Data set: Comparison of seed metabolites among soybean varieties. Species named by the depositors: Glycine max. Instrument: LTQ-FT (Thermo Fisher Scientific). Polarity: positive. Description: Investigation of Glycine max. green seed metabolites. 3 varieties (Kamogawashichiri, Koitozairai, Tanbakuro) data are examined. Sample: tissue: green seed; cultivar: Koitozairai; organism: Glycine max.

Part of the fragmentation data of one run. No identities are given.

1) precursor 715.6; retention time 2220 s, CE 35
<peak_mz>534.4 535.5 573.5 574.5 575.6 696.4 697.4</peak_mz>
<relInt>15 4 23 9 5 100 33</relInt>

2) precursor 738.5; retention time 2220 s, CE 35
<peak_mz>597.5 598.6</peak_mz>
<relInt>100 30</relInt>

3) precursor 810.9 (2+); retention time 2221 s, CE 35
<peak_mz>665.8 666.7 680.1 681.1 722.7 727.7 736.7 737.6 788.2 789.2 793.7 1065.5 1066.6 1164.6 1165.6 1166.6 1221.7 1222.7</peak_mz>
<relInt>5 13 67 12 16 7 100 21 21 5 12 8 7 21 10 6 7 5</relInt>

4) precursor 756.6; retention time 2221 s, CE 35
<peak_mz>289.4 315.2 324.2 335.2 336.5 447.8 478.4 489.0 519.5 529.5 535.6 543.7 559.4 565.3 573.0 573.6 583.5 597.1 597.8 609.6 613.6 614.8 615.7 626.9 631.9 642.3 643.5 644.5 656.2 693.6 719.5 720.4 721.1 726.2 737.6 739.6</peak_mz>
<relInt>24 17 14 13 19 19 35 12 8 16 10 13 14 8 14 20 7 38 16 18 82 61 30 15 14 20 40 15 14 16 17 12 23 18 100 25</relInt>

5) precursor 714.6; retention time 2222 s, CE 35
<peak_mz>534.4 573.5 574.5 696.4</peak_mz>
<relInt>16 25 8 100</relInt>

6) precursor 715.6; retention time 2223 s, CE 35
<peak_mz>534.4 552.2 573.5 574.5 575.7 696.4 697.5</peak_mz>
<relInt>14 4 23 10 5 100 27</relInt>

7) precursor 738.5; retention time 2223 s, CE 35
<peak_mz>597.5 598.5</peak_mz>
<relInt>100 33</relInt>

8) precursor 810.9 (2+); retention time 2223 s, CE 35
<peak_mz>666.1 667.0 679.8 680.5 722.6 723.6 727.8 728.8 736.7 737.6 738.4 788.0 788.6 793.7 794.7 994.7 1065.6 1066.6 1164.6 1165.6 1166.6 1221.6 1222.6</peak_mz>
<relInt>16 4 28 33 17 4 5 5 100 19 4 7 5 5 5 5 7 6 22 10 6 7 6</relInt>

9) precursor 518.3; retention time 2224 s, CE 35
<peak_mz>184.2 185.1 500.4 501.5</peak_mz>
<relInt>100 5 44 12</relInt>

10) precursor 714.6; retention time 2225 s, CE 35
<peak_mz>534.5 573.5 574.6 696.4</peak_mz>
<relInt>16 25 11 100</relInt>

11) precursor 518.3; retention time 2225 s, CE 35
<peak_mz>184.1 185.2 500.4 501.5</peak_mz>
<relInt>100 5 48 10</relInt>

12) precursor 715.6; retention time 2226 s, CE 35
<peak_mz>534.4 535.4 552.1 573.5 574.5 575.6 696.4 697.4</peak_mz>
<relInt>16 5 4 26 9 6 100 30</relInt>
